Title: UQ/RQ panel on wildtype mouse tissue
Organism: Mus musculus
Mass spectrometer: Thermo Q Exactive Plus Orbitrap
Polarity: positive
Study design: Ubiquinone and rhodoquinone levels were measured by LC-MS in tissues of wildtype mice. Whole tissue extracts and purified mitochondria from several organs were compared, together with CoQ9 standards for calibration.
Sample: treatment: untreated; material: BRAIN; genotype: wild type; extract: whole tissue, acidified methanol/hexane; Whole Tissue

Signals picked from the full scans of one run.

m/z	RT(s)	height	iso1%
818.028	584	9.0e4	-
759.429	584	8.6e4	-
871.996	584	8.5e4	-
930.433	584	8.2e4	-
889.976	584	7.8e4	-
627.200	584	7.6e4	59
915.953	584	6.8e4	-
779.014	584	6.1e4	-
912.955	584	5.7e4	-
734.842	584	5.5e4	-
975.410	584	5.4e4	-
925.939	584	4.8e4	175
909.483	585	9.2e4	-
917.458	585	8.4e4	-
888.481	585	6.3e4	-
788.037	585	6.0e4	-
983.406	585	5.1e4	-
928.946	585	5.0e4	-
943.465	585	9.4e4	77
911.952	585	5.8e4	-
887.455	585	6.5e4	-
899.481	585	7.9e4	-
942.460	585	7.5e4	-
903.501	585	5.7e4	-
795.554	585	8.6e4	-
803.036	585	6.6e4	-
769.021	585	4.7e4	-
873.988	585	4.5e4	-
674.369	585	4.2e4	-
619.185	585	5.9e4	-
845.999	585	5.1e4	-
764.232	586	9.8e4	-
799.538	586	5.6e4	-
824.428	586	7.5e4	-
836.969	586	5.1e4	-
795.545	586	8.5e4	-
830.482	586	5.8e4	-
948.552	586	4.9e4	-
798.582	586	8.3e4	-
807.005	586	6.1e4	-
745.580	586	5.5e4	-
851.987	586	5.3e4	-
839.963	586	4.4e4	-
838.975	586	4.2e4	-
816.029	586	3.4e4	-
734.671	586	9.6e4	-
718.556	586	6.6e4	49
804.025	586	5.8e4	-
721.577	586	4.8e4	-
918.465	586	4.3e4	-
802.029	586	3.5e4	-
875.492	586	8.8e4	75
829.003	586	6.9e4	-
939.452	586	3.7e4	-
842.583	586	8.5e4	-
883.511	586	4.8e4	-
902.510	586	7.0e4	-
610.335	586	5.2e4	-
776.017	586	5.1e4	-
916.457	587	7.9e4	-
932.487	587	5.5e4	-
854.984	587	5.4e4	-
897.490	587	5.2e4	-
771.575	587	4.0e4	-
720.577	587	9.2e4	-
707.542	587	6.3e4	-
828.005	587	5.6e4	-
896.474	587	5.1e4	-
765.816	587	4.8e4	-
929.777	587	3.0e4	-
944.484	587	4.3e4	-
899.469	587	4.2e4	-
869.981	587	3.6e4	-
798.597	587	9.1e4	-
885.534	587	6.0e4	70
795.552	587	5.4e4	-
897.478	587	4.3e4	-
814.519	587	4.3e4	-
846.974	587	2.8e4	-
883.444	587	5.7e4	-
619.304	587	2.4e4	-
882.523	587	8.9e4	-
824.461	587	5.4e4	-
827.999	587	4.7e4	-
773.548	587	3.5e4	-
932.473	587	3.2e4	-
813.030	587	3.0e4	-
859.415	588	9.1e4	-
842.564	588	6.5e4	-
866.476	588	3.9e4	-
852.988	588	2.6e4	-
666.362	588	2.6e4	-
772.533	588	5.8e4	-
867.467	588	4.0e4	-
827.487	588	7.3e4	-
828.484	588	7.0e4	-
884.535	588	6.6e4	-
888.579	588	5.7e4	-
745.573	588	4.2e4	-
779.583	588	5.8e4	-
